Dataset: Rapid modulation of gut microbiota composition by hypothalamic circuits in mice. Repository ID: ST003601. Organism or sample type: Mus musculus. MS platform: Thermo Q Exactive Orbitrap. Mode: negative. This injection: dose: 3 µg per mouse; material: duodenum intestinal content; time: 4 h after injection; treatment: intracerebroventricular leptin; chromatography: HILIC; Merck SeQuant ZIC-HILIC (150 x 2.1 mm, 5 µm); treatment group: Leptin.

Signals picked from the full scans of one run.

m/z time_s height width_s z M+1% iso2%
100.0049 295 6.5e4 39 - - -
268.0307 295 6.5e4 16 - - -
286.0413 295 6.4e4 23 - - -
499.2729 295 6.3e4 20 - - -
191.9948 295 6.3e4 36 - - -
182.9218 295 6.0e4 46 - - -
236.0051 295 6.0e4 20 - - -
140.9875 295 5.7e4 46 - - -
211.0291 295 5.5e4 23 - - -
112.9825 295 5.3e4 36 - - -
208.9861 295 5.3e4 20 - - -
387.1297 295 5.2e4 23 - - -
363.1301 295 5.0e4 16 - - -
138.8614 295 5.0e4 20 - - -
305.0124 295 5.0e4 20 - - -
738.5081 295 4.8e4 26 - - -
137.0004 295 4.8e4 59 - - -
186.0420 295 4.7e4 13 - - -
294.0466 295 4.4e4 30 - - -
85.0048 295 4.2e4 49 - - -
179.0393 295 4.2e4 26 - - -
391.2704 295 4.1e4 30 - - -
303.0722 295 4.0e4 29 - - -
187.9424 295 3.5e4 16 - - -
116.9298 295 2.9e4 39 - - -
375.2760 295 2.7e4 13 - - -
271.0044 295 2.6e4 23 - - -
375.1314 298 3.4e5 20 - - -
83.0255 298 2.4e5 43 - - -
255.0884 298 2.1e5 20 - - -
201.0541 298 1.9e5 13 - - -
160.8431 298 1.8e5 16 - - -
411.1080 298 1.7e5 16 - - -
137.9679 298 1.6e5 39 - - -
162.8403 298 1.5e5 16 - - -
211.0827 298 1.2e5 13 - - -
166.0155 298 8.4e4 49 - - -
91.9904 298 8.0e4 26 - - -
126.0209 298 7.4e4 43 - - -
85.0300 298 6.7e4 33 - - -
267.0275 298 6.5e4 23 - - -
138.9719 298 6.1e4 39 - - -
265.1477 298 5.6e4 43 - - -
377.1468 298 5.3e4 23 - - -
128.9842 298 4.9e4 36 - - -
296.0810 298 4.4e4 23 - - -
417.1771 298 4.3e4 16 - - -
125.0005 298 4.0e4 43 - - -
160.0625 298 3.9e4 75 - - -
63.9925 298 3.9e4 36 - - -
88.0045 298 3.5e4 46 - - -
330.0244 298 3.5e4 23 - - -
291.0984 302 7.0e5 13 1 19 -
756.3420 302 4.8e5 20 1 31 -
182.9823 302 4.3e5 62 - - -
333.0940 302 2.9e5 13 - - -
245.9840 302 1.8e5 26 - - -
742.3597 302 1.5e5 16 1 37 -
130.9312 302 1.4e5 52 - - -
183.0051 302 1.1e5 39 - - -
330.1306 302 1.1e5 23 - - -
61.9863 302 1.0e5 26 - - -
138.0320 302 8.5e4 33 - - -
112.9911 302 6.7e4 52 - - -
152.9875 302 6.6e4 26 - - -
109.0420 302 6.5e4 36 - - -
72.9932 302 6.1e4 43 - - -
163.0261 302 6.0e4 43 - - -
238.0207 302 5.7e4 16 - - -
126.0321 302 5.6e4 124 - - -
136.0528 302 4.0e4 56 - - -
228.9009 302 3.9e4 62 - - -
310.9316 302 3.6e4 39 - - -
162.8951 302 3.4e4 39 - - -
118.0523 302 3.2e4 62 - - -
357.0553 305 4.9e5 13 - - -
371.0056 305 2.2e5 13 - - -
200.0570 305 1.5e5 16 - - -
373.0028 305 1.3e5 16 - - -
539.1809 305 1.2e5 16 - - -
331.0782 305 1.0e5 10 - - -
110.0260 305 9.1e4 20 - - -
140.0365 305 9.0e4 39 - - -
380.0407 305 7.1e4 16 - - -
72.2684 305 5.5e4 13 - - -
363.1050 305 5.1e4 13 - - -
367.0458 305 5.0e4 13 - - -
84.2640 305 3.5e4 13 - - -
139.0160 305 3.4e4 26 - - -
138.0572 305 2.7e4 39 - - -
664.3029 308 2.3e5 16 1 52 -
187.0036 308 2.1e5 16 - - -
197.0322 308 1.7e5 16 - - -
91.0283 308 1.3e5 23 - - -
265.0189 308 1.3e5 13 - - -
108.0213 308 1.1e5 13 - - -
362.1028 308 8.7e4 20 - - -
650.3238 308 6.9e4 13 - - -
126.9303 308 5.9e4 143 - - -
159.0674 308 5.6e4 52 - - -
122.0260 308 4.9e4 49 - - -
115.0413 308 4.1e4 69 - - -
91.0182 308 3.6e4 98 - - -
468.3328 312 3.6e5 10 - - -
151.0222 312 3.1e5 16 - - -
151.0323 312 3.0e5 13 - - -
189.0005 312 6.5e4 13 - - -
453.2857 312 5.9e4 107 - - -
151.0159 312 3.9e4 26 - - -
187.0985 312 3.8e4 72 - - -
188.0935 315 1.1e5 16 - - -
144.1040 315 9.1e4 16 - - -
110.0008 315 8.2e4 75 - - -
182.9741 315 5.5e4 36 - - -
161.0481 315 5.4e4 46 - - -
162.0320 315 4.5e4 46 - - -
129.0399 315 3.9e4 78 - - -
399.2753 315 3.0e4 33 - - -
66.0097 318 2.8e5 36 - - -
236.0529 318 1.7e5 13 - - -
155.0473 318 7.7e4 26 - - -
159.0312 318 6.6e4 36 - - -
194.9895 318 4.3e4 55 - - -
766.5428 318 3.1e4 56 - - -
132.8690 321 6.9e5 33 - - -
229.0062 321 2.1e5 78 - - -
706.3128 321 1.2e5 36 - - -
182.9247 321 6.0e4 111 - - -
172.0275 321 5.8e4 78 - - -
134.8959 321 4.1e4 26 - - -
144.0677 321 3.2e4 23 - - -
514.3006 325 6.9e5 20 - - -
91.0074 325 5.8e5 46 - - -
134.8663 325 3.9e5 33 - - -
136.8643 325 1.8e5 33 - - -
401.1566 328 8.3e4 16 - - -
91.9906 331 1.4e5 13 - - -
185.0574 331 1.2e5 20 - - -
183.0559 331 6.2e4 29 - - -
152.9970 334 4.4e4 114 - - -
90.9861 334 4.2e4 59 - - -
71.7951 334 3.3e4 36 - - -
327.2332 334 2.9e4 39 - - -
245.0778 338 1.1e5 13 - - -
760.3734 338 9.3e4 13 - - -
182.9220 338 4.6e4 13 - - -
92.0107 338 4.2e4 42 - - -
473.1455 347 4.4e5 13 1 28 -
535.0892 351 8.9e4 13 - - -
173.0100 354 5.9e5 81 1 12 -
513.9760 360 1.6e5 56 - - -
514.6026 367 2.0e5 23 - - -
203.0680 370 3.9e5 13 - - -
556.3323 370 2.3e5 13 - - -
128.6999 370 1.6e5 23 - - -
516.2393 370 1.3e5 33 - - -
514.4260 370 1.0e5 16 - - -
514.1547 370 9.8e4 23 - - -
79.9562 370 6.9e4 26 - - -
514.4034 370 6.7e4 32 - - -
129.0737 370 4.7e4 19 - - -
91.9906 373 2.8e5 23 - - -
547.2936 373 1.6e5 10 - - -
515.2256 373 1.1e5 59 - - -
247.0935 373 9.4e4 23 - - -
118.0241 377 3.9e4 43 - - -
338.1279 380 1.1e5 13 - - -
182.9968 380 1.0e5 27 - - -
80.9656 383 3.5e5 17 - - -
132.8689 383 2.3e5 10 - - -
134.8663 383 1.4e5 17 - - -
507.2732 387 2.6e5 13 - - -
706.3130 387 1.6e5 17 - - -
91.0282 387 1.4e5 49 - - -
96.9610 387 5.3e4 17 - - -
746.5140 390 6.6e5 13 1 51 -
135.9721 390 6.3e5 20 - - -
86.0000 390 4.6e5 20 - - -
750.5470 390 3.1e5 13 - - -
222.0808 390 3.1e5 13 - - -
748.5307 390 1.9e5 13 1 43 -
226.9966 390 1.5e5 13 - - -
182.9809 390 1.4e5 30 - - -
231.9318 390 1.2e5 17 - - -
144.9245 390 1.1e5 17 - - -
373.0353 390 1.1e5 13 - - -
178.9781 390 9.6e4 40 - - -
154.9997 390 5.1e4 33 - - -
183.0052 390 4.5e4 13 - - -
528.2986 393 6.4e5 17 1 28 -
722.5146 393 2.6e5 10 - - -
790.5411 393 2.6e5 17 1 43 -
90.9809 393 2.2e5 79 - - -
229.0062 393 7.8e4 30 - - -
127.0161 393 6.0e4 23 - - -
764.5264 396 2.1e5 10 - - -
92.9755 396 7.8e4 36 - - -
140.9874 396 4.4e4 27 - - -
113.0257 396 3.9e4 30 - - -
738.5092 400 5.1e5 13 - - -
